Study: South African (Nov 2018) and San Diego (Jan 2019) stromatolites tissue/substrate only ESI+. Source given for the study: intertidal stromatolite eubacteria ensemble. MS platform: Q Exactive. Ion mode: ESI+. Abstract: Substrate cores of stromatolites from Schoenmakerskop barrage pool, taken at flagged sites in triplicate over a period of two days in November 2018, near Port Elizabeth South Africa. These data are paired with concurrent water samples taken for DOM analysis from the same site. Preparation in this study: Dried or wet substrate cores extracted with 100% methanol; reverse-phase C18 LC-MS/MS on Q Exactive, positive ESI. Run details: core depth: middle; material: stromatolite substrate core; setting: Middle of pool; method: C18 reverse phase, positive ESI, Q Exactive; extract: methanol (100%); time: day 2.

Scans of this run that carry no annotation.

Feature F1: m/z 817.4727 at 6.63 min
188.0676	7
324.2137	5
325.1528	10
471.2834	20
581.3414	5
731.7228	6
744.7264	5
761.8995	5
817.4725	100

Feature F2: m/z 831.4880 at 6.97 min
143.8518	5
188.0677	7
215.9334	6
279.1783	5
324.2142	14
383.1930	11
471.2823	20
558.2641	6
624.7057	5
831.4875	100

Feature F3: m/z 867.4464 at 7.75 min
81.1095	4
148.0342	34
210.0490	10
220.0343	100
232.1293	34
311.1376	8
333.1171	9
358.9810	7
369.1801	6
391.1611	30
409.1720	8
423.3604	6
447.7234	5
453.2702	7
475.2529	20
578.3202	15
624.4016	17
679.3041	12
764.3531	6
773.1389	6
799.4603	84

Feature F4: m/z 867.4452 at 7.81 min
79.9960	5
148.0340	28
210.0496	11
220.0344	100
232.1278	33
311.1368	7
333.1192	12
391.1595	33
475.2534	29
578.3155	20
602.0497	7
624.3997	18
679.3077	15
763.4006	8
799.4630	86

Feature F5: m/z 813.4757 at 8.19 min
105.8985	1
142.0628	2
188.0675	6
222.1099	2
283.1420	1
311.1364	11
313.2729	2
314.2767	2
320.2194	3
369.1789	3
397.1742	13
464.2520	4
467.2894	6
495.2817	4
510.2558	7
553.3221	5
562.3644	2
608.3665	3
657.3275	8
666.4097	3
755.4388	5
774.4449	1
813.4764	100

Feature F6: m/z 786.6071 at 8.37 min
86.0966	12
124.9993	8
184.0732	100
699.5502	10
712.5856	2
786.6157	9

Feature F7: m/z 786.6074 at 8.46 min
86.0965	11
124.9995	6
184.0732	100
699.5532	11
786.6185	8

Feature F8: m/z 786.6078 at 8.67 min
86.0965	11
124.9995	6
184.0732	100
699.5531	10
786.6156	6

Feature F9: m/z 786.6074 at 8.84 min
86.0965	10
125.0000	7
184.0732	100
699.5524	12
712.5846	3

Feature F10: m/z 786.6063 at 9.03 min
86.0965	11
124.9996	6
184.0731	100
699.5516	17
712.5851	5
786.6147	12

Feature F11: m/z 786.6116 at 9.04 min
86.0966	13
125.0000	5
184.0731	100
417.2980	3
699.5527	18
712.5858	4
786.6182	15

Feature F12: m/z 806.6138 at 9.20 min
119.8666	2
144.1015	13
162.1125	3
165.1273	2
184.0737	4
236.1492	77
289.2166	4
482.3814	14
500.3936	25
506.3473	8
524.3587	19
576.8104	2
653.0225	2
788.6029	100
806.6128	6

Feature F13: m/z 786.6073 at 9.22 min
86.0965	11
124.9997	5
184.0732	100
699.5552	12
712.5823	2
786.6125	7

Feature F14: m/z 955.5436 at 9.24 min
94.0257	4
193.7774	4
513.1762	77
523.1525	37
551.1959	7
555.1868	100
567.1881	5
572.1899	61
595.1823	6
609.1959	14
627.2095	97
645.2184	71
677.2436	30

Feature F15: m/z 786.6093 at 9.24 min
86.0965	12
124.9997	4
184.0732	100
417.2961	3
525.4127	2
699.5500	19
786.6191	13

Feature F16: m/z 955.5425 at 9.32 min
513.1763	52
523.1575	43
550.1823	3
551.1909	7
555.1868	100
567.1851	3
572.1895	44
573.1974	5
595.1801	4
609.1984	7
627.2087	79
645.2191	38
677.2414	9

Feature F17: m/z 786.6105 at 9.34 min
86.0964	11
124.9997	5
184.0731	100
417.3004	2
699.5532	22
712.5856	5
786.6191	17

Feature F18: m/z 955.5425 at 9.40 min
484.1356	6
513.1764	87
523.1548	45
550.1852	5
551.1935	11
555.1871	100
567.1888	7
572.1896	64
595.1821	7
609.1978	15
611.5565	4
627.2081	93
645.2184	70
677.2433	28
877.3675	4

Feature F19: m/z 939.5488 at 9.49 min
89.9303	3
108.8624	3
256.7870	3
333.9336	3
376.9962	3
497.1812	20
556.1942	100
569.2063	7
587.2079	4
629.2245	69

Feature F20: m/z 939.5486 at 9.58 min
497.1815	17
524.1717	2
556.1953	100
569.2026	6
587.2097	3
629.2243	66

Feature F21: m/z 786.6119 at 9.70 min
86.0964	13
124.9997	8
184.0732	100
195.0168	2
203.9756	2
410.7637	3
417.2953	2
554.2489	2
657.4595	2
699.5521	28
712.5793	6
786.6234	17

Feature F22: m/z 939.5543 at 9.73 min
89.0326	3
91.8689	3
236.7726	3
304.9905	3
314.7565	3
314.7931	3
379.3046	3
393.4497	4
465.1533	3
497.1819	12
556.1946	100
557.5917	4
574.2048	3
629.2247	67
661.2496	5
708.2072	3

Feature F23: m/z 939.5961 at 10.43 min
81.0697	5
85.0285	5
91.0392	6
95.0855	5
97.0284	5
112.9372	4
127.0386	6
326.8952	5
347.0959	4
349.1964	4
404.4081	4
405.1367	10
447.5277	4
458.7067	4
497.3073	6
521.6059	4
552.2144	7
561.0723	5
567.2372	5
603.9476	5
657.3423	11
659.3552	6
661.2608	12
685.3735	6
725.5524	4
939.5981	100

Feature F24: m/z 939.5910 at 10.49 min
83.9028	6
110.0890	5
151.8387	5
311.2567	7
408.2362	6
422.9483	6
495.2958	11
546.1011	7
552.2141	25
567.2404	7
611.2231	13
617.2733	8
643.2457	7
657.3441	12
659.3557	8
661.2614	18
685.3810	8
939.6000	100

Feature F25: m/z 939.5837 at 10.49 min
85.0284	5
218.2596	5
221.7858	5
405.1379	10
495.2973	6
552.2136	24
563.4587	6
611.2234	16
617.2740	13
637.2484	5
657.3412	13
661.2604	27
685.3755	6
925.6843	6
939.5977	100

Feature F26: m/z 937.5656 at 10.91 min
282.1371	4
298.1669	4
360.1659	5
461.6717	4
529.2440	14
544.2334	5
557.2403	8
585.2335	13
617.2606	100
617.3649	6
895.5507	15

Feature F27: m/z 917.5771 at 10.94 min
86.9638	5
96.9815	6
119.9133	6
373.3079	7
451.2507	13
458.2129	12
463.2097	8
475.2153	12
485.1969	13
500.2212	6
500.3890	7
519.2349	22
530.2365	9
533.2505	10
536.2431	13
537.2501	11
551.2670	64
561.2523	15
565.2454	15
579.2621	10
608.2635	9
621.2697	77
623.2416	8
638.2732	9
639.2811	100
899.5535	10
917.5770	37

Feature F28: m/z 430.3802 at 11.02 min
136.0881	6
137.0955	2
164.0831	48
165.0910	100
166.0973	2
205.1223	15
430.3802	97

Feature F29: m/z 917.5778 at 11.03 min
121.1278	5
458.2107	16
475.2119	6
485.1947	10
489.2193	6
505.2213	6
519.2385	6
530.2278	12
533.2544	8
551.2658	25
561.2492	19
565.2458	10
578.2526	9
579.2602	18
589.2492	12
590.2541	15
621.2714	100
623.2505	7
638.2701	15
639.2803	76
899.5582	16
917.5755	31

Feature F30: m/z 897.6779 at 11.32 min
90.0956	7
94.9899	5
95.0856	9
95.8886	5
121.1022	6
137.0598	10
172.8256	6
336.8008	6
349.1990	65
475.9158	8
521.3478	8
527.7350	7
641.4462	14
643.4539	19
703.1459	8
837.6366	9
872.8933	7
897.6748	100

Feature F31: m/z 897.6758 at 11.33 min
277.1797	6
349.1990	52
641.4351	11
643.4517	19
837.6492	13
897.6746	100

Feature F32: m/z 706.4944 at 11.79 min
87.0442	11
114.0666	3
129.0034	3
132.0025	3
212.8130	3
327.0777	13
383.1398	34
439.2032	55
495.2650	100
551.3288	57
593.8539	4
607.3893	51
607.4789	5
614.4548	4
663.4515	35

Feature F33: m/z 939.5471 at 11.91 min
127.0154	5
169.8915	4
219.1984	4
469.1855	16
476.0252	5
501.2148	14
523.2006	7
524.2012	16
541.2066	12
542.2093	18
572.2263	5
573.2360	18
574.2412	100
601.2310	9
620.0281	5
629.2319	18
633.2554	7
660.2378	11
661.2483	20

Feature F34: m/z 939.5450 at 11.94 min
80.9277	5
224.0869	5
313.0105	5
469.1870	15
501.2120	14
523.1998	8
524.2039	19
525.2169	6
541.2093	14
542.2086	21
573.2386	30
574.2402	100
601.2295	10
602.2258	7
629.2298	17
660.2399	15
661.2484	33
662.6100	6

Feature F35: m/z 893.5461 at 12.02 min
481.1863	7
482.1895	13
510.2045	4
539.2412	100
555.2224	3
614.2375	14
615.2404	34
893.5417	6

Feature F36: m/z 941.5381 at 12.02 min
120.8960	5
499.2135	6
527.2039	100
559.2308	17
581.2411	28
598.9367	5
614.2222	6
631.2169	9
859.5324	6
865.5320	6
881.5126	13

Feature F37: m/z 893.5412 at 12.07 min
481.1872	4
482.1901	10
538.2317	3
539.2412	100
614.2385	11
615.2412	21
893.5342	4

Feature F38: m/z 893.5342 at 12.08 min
481.1861	4
482.1892	6
510.2051	3
539.2415	100
614.2385	9
615.2446	18
884.8120	2

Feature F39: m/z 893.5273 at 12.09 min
120.1179	2
135.1165	2
335.1156	2
385.8553	2
437.2174	2
481.1883	4
482.1901	6
510.1989	3
539.2411	100
555.2286	2
614.2416	6
615.2436	19
639.4394	3

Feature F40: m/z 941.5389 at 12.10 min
484.1991	3
499.2091	4
527.2051	100
549.2120	3
559.2308	21
581.2398	26
603.2194	4
631.2159	11
663.2412	7
859.5390	8
881.5143	13
941.5380	11
